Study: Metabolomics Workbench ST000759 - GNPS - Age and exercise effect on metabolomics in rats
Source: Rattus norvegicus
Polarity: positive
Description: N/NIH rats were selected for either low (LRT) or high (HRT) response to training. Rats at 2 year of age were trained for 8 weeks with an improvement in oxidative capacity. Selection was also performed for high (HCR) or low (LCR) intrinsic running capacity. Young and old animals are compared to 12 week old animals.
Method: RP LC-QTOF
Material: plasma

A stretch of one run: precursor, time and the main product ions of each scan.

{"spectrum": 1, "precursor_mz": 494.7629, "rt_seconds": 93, "peaks": [[432.1847, 33], [431.1759, 100], [166.0622, 83], [118.9131, 35], [104.1106, 16], [104.1027, 49], [88.1135, 30]]}

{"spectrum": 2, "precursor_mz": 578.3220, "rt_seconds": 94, "peaks": [[578.3258, 100], [560.4703, 1], [560.3199, 2], [526.3036, 7], [520.3379, 36], [518.3151, 13], [502.3317, 6], [462.2781, 8], [459.2390, 4], [415.2152, 2], [403.2277, 1], [403.1901, 2], [385.1996, 2], [313.2652, 1], [266.0617, 3], [221.0015, 3], [184.0729, 5], [104.1065, 10]]}

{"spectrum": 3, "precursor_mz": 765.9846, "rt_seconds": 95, "peaks": [[765.9846, 29], [518.3197, 100], [459.2472, 28]]}

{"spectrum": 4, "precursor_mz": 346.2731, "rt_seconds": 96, "peaks": [[346.2736, 100], [329.2612, 2], [329.1911, 2], [329.0822, 4], [329.0049, 49], [311.2975, 2], [302.0300, 10], [284.0219, 6], [256.0267, 2], [252.9975, 12], [251.0027, 6], [242.0068, 2], [240.0409, 2], [226.0106, 3], [214.0512, 5], [196.0388, 3], [194.0228, 3], [176.9878, 7], [174.9914, 12], [161.1266, 2], [159.1173, 2], [119.0877, 2], [117.0680, 1], [115.1240, 3], [98.9841, 24]]}

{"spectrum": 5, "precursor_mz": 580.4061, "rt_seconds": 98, "peaks": [[522.3536, 100], [504.3431, 5], [184.0728, 20]]}

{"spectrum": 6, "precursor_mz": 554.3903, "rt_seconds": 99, "peaks": [[554.3917, 14], [496.3386, 100], [478.3275, 8], [184.0731, 13]]}

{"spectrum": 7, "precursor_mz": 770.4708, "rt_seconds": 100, "peaks": [[770.4666, 100], [753.4985, 4], [753.4223, 1], [753.3811, 5], [752.4661, 3], [740.3715, 2], [735.3816, 3], [726.2509, 2], [712.4156, 4], [711.3613, 2], [710.3775, 3], [710.3250, 2], [710.2814, 2], [710.2280, 4], [710.1841, 3], [710.1427, 2], [708.3331, 1], [667.2087, 2], [666.2969, 2], [652.1332, 3], [631.1622, 1], [616.1750, 3], [607.1948, 2], [607.1359, 2], [544.3416, 8], [519.3192, 2], [518.3204, 13], [501.3351, 2], [496.3438, 3], [496.3200, 1], [493.3506, 7], [475.2102, 2], [459.2521, 3], [255.2302, 2], [184.0747, 4], [104.1068, 3]]}

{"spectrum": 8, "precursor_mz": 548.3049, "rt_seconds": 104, "peaks": [[548.3104, 100], [531.3402, 1], [530.3521, 4], [503.2369, 6], [489.2358, 16], [444.1990, 1], [401.2173, 2], [369.1703, 1], [313.2370, 2], [249.1162, 1], [184.0730, 35], [162.9556, 2], [125.0005, 1], [104.1083, 1]]}

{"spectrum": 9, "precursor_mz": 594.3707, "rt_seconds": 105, "peaks": [[594.3638, 100], [535.2772, 13], [534.2794, 2], [522.3499, 1], [478.2583, 1], [431.1886, 1], [419.1878, 1], [184.0728, 17], [146.9798, 1], [104.1076, 2], [86.0977, 1]]}

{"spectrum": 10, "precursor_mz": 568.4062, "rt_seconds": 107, "peaks": [[568.4033, 15], [510.3536, 100], [509.2643, 8], [492.3412, 4], [184.0725, 30]]}

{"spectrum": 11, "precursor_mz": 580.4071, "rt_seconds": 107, "peaks": [[580.4048, 17], [522.3533, 100], [504.3426, 6], [184.0722, 12]]}

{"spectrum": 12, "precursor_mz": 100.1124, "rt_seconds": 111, "peaks": [[100.1139, 95], [83.0874, 94], [58.0673, 4], [55.0576, 100], [53.0452, 5]]}

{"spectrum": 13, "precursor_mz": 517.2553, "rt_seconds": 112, "peaks": [[517.2566, 100], [482.3811, 4], [482.0792, 3], [466.0464, 6], [459.2438, 4], [458.2924, 90], [457.2914, 18], [457.2383, 4], [414.2716, 4], [413.2632, 5], [413.1241, 7], [412.3546, 3], [397.1690, 4], [383.1774, 5], [334.2897, 7], [328.2972, 6], [328.2803, 4], [307.1190, 3], [272.2715, 3], [263.1208, 3], [161.0162, 5], [133.0652, 6], [119.0868, 32], [105.1130, 3], [105.0693, 3], [104.1074, 8]]}

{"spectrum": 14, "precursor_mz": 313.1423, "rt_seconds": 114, "peaks": [[313.1440, 44], [296.1577, 6], [295.2148, 4], [268.2646, 5], [239.0792, 11], [205.0853, 28], [168.0944, 3], [149.0224, 100], [121.0272, 3], [91.0553, 87]]}

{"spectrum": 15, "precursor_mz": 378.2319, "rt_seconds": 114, "peaks": [[378.2295, 57], [337.2114, 5], [320.2009, 22], [319.1919, 100], [297.0035, 4], [279.1051, 10], [279.0878, 25], [275.9840, 4], [257.9656, 26], [256.9631, 19], [201.0430, 10], [100.1212, 4], [100.1136, 6], [98.9775, 4]]}

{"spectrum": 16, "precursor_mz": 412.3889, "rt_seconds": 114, "peaks": [[412.3905, 100], [395.3138, 6], [325.3014, 2], [325.2794, 2], [308.2577, 2], [100.1129, 38], [88.1144, 10], [83.0866, 4], [59.0637, 46]]}

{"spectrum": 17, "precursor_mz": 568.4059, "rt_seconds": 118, "peaks": [[568.4052, 15], [510.3534, 100], [492.3431, 7], [184.0726, 13]]}

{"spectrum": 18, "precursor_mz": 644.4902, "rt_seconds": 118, "peaks": [[644.4905, 100], [642.4135, 1], [627.4913, 1], [627.4604, 2], [613.3089, 1], [608.3275, 2], [585.3156, 2], [584.2747, 13], [548.3004, 1], [533.3524, 1], [532.3355, 1], [492.2855, 1], [473.2497, 1], [461.3265, 1], [459.2789, 18], [415.2565, 1], [341.3029, 1], [265.1593, 1], [221.1381, 1], [177.1106, 3], [133.0857, 4], [104.1071, 1], [89.0599, 2]]}

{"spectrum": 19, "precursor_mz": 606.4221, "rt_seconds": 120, "peaks": [[606.4164, 39], [589.4469, 4], [548.3678, 100], [548.3107, 8], [532.3376, 13], [530.3570, 9], [489.2325, 4], [473.2643, 8], [184.0727, 13], [104.1081, 4]]}

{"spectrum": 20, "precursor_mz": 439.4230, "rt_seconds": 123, "peaks": [[439.4241, 100], [422.3541, 5], [379.2231, 3], [352.3181, 5], [319.1932, 13], [240.1553, 2], [239.1521, 4], [88.1134, 58]]}

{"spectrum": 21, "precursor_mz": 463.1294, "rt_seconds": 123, "peaks": [[446.1447, 3], [446.1194, 5], [446.1000, 5], [445.3708, 3], [445.2746, 5], [445.1202, 6], [445.0989, 3], [428.3170, 10], [403.1636, 7], [380.9598, 11], [380.2308, 7], [380.2098, 6], [371.1005, 27], [358.9845, 4], [355.0678, 38], [343.2022, 8], [342.0142, 5], [341.0227, 5], [297.0828, 31], [296.8618, 3], [281.0491, 100], [266.9997, 15], [265.0193, 5], [223.0638, 49], [207.0303, 47], [167.0550, 5], [149.0488, 9], [102.1276, 15], [73.0532, 6], [59.0596, 4]]}

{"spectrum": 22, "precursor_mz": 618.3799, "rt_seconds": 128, "peaks": [[618.3754, 100], [616.4248, 1], [559.1645, 1], [558.4390, 7], [558.2264, 1], [557.4283, 1], [531.2742, 1], [454.2294, 1], [454.2086, 1], [88.1130, 17]]}

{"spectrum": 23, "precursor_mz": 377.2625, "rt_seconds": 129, "peaks": [[377.2655, 100], [317.1871, 4], [317.0251, 3], [256.9642, 33], [98.9748, 1]]}

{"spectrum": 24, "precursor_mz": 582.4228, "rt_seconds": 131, "peaks": [[582.4217, 18], [524.3697, 100], [506.3599, 4], [184.0728, 32]]}

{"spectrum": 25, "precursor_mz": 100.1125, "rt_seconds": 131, "peaks": [[100.1141, 100], [83.0876, 83], [55.0575, 98], [54.9385, 3], [53.0460, 4]]}

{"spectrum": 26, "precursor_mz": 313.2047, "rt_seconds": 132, "peaks": [[295.1926, 100], [205.0847, 23], [149.0228, 81], [121.0287, 4], [91.0543, 60], [59.0634, 4]]}

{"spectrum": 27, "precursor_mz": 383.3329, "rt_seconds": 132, "peaks": [[383.3305, 100], [323.2366, 1], [323.2192, 1], [322.9886, 2], [301.2128, 22], [295.1971, 2], [198.1384, 1], [157.1028, 1], [149.1319, 1], [105.0271, 1], [104.9926, 1], [88.1139, 1], [81.0703, 1]]}

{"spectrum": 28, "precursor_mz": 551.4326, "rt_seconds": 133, "peaks": [[551.4306, 73], [534.2686, 5], [533.4418, 4], [491.2997, 3], [313.2043, 3], [295.1940, 100], [185.0761, 4], [184.0726, 12]]}

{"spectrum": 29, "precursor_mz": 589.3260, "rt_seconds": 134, "peaks": [[589.3279, 100], [559.3679, 1], [554.4301, 2], [553.4185, 2], [547.3639, 6], [546.3431, 2], [544.1293, 2], [529.3239, 3], [529.2894, 1], [529.2488, 1], [529.2066, 1], [526.2908, 2], [469.1645, 5], [465.2370, 1], [426.3272, 1], [333.1951, 4], [311.2647, 1], [311.2448, 1], [59.0630, 9]]}

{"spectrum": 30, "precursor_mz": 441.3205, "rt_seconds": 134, "peaks": [[441.3194, 57], [423.3506, 8], [406.3377, 3], [381.3000, 33], [381.2562, 7], [381.2273, 5], [381.1976, 3], [381.1805, 18], [354.3239, 5], [340.2083, 5], [321.2096, 100], [265.2459, 11], [159.0663, 15], [100.1143, 3], [88.1158, 6], [59.0652, 4]]}

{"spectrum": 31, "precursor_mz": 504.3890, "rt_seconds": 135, "peaks": [[504.3883, 100], [487.3525, 4], [487.2789, 2], [469.3849, 1], [469.3691, 2], [469.3423, 9], [461.2777, 1], [461.2557, 11], [445.2710, 3], [444.2374, 1], [441.3057, 6], [424.3579, 1], [407.3455, 2], [381.3043, 6], [341.2989, 10], [313.2826, 1], [313.2699, 1], [231.1224, 3], [213.1113, 3], [164.0088, 3], [120.9677, 1], [100.1171, 1]]}

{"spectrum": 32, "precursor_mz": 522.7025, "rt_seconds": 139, "peaks": [[504.3413, 81], [459.2390, 10], [184.0718, 100], [166.0612, 17], [104.1048, 11], [86.1011, 7], [86.0952, 7]]}

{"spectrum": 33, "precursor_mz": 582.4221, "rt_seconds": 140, "peaks": [[582.4222, 13], [524.3687, 100], [506.3595, 8], [184.0724, 11]]}

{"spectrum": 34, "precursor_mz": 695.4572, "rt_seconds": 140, "peaks": [[695.4606, 71], [678.4326, 7], [664.2769, 7], [660.4295, 8], [660.4146, 7], [635.3723, 11], [605.1811, 5], [580.5408, 6], [562.3234, 4], [562.3063, 7], [554.8313, 6], [554.3323, 100], [546.3494, 4], [524.8024, 4], [524.3820, 10], [262.0781, 7], [203.0054, 4], [184.0723, 10], [104.1075, 12]]}

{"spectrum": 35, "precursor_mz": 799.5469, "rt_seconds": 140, "peaks": [[799.5428, 60], [781.4540, 9], [547.3686, 10], [546.3525, 100], [529.3749, 40], [525.3577, 10], [487.2569, 22], [184.0750, 4], [104.1056, 11]]}

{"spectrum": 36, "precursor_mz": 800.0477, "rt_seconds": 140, "peaks": [[800.0474, 59], [547.3478, 3], [546.3513, 100], [530.3759, 36], [487.2793, 18], [471.3051, 7]]}

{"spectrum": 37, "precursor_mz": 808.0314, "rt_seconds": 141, "peaks": [[808.0306, 29], [546.3511, 100], [487.2777, 21]]}

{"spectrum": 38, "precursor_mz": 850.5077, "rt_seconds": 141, "peaks": [[568.3309, 10], [546.3488, 100], [524.3708, 4], [487.2754, 16], [465.2320, 20]]}

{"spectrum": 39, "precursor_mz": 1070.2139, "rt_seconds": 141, "peaks": [[1070.2133, 100], [547.3549, 29], [546.3506, 96], [488.2821, 3], [487.2779, 25]]}

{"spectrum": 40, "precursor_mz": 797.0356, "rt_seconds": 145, "peaks": [[797.0322, 58], [546.3489, 100], [524.3697, 70], [506.3574, 7], [487.2755, 16], [184.0724, 6], [104.1080, 4]]}
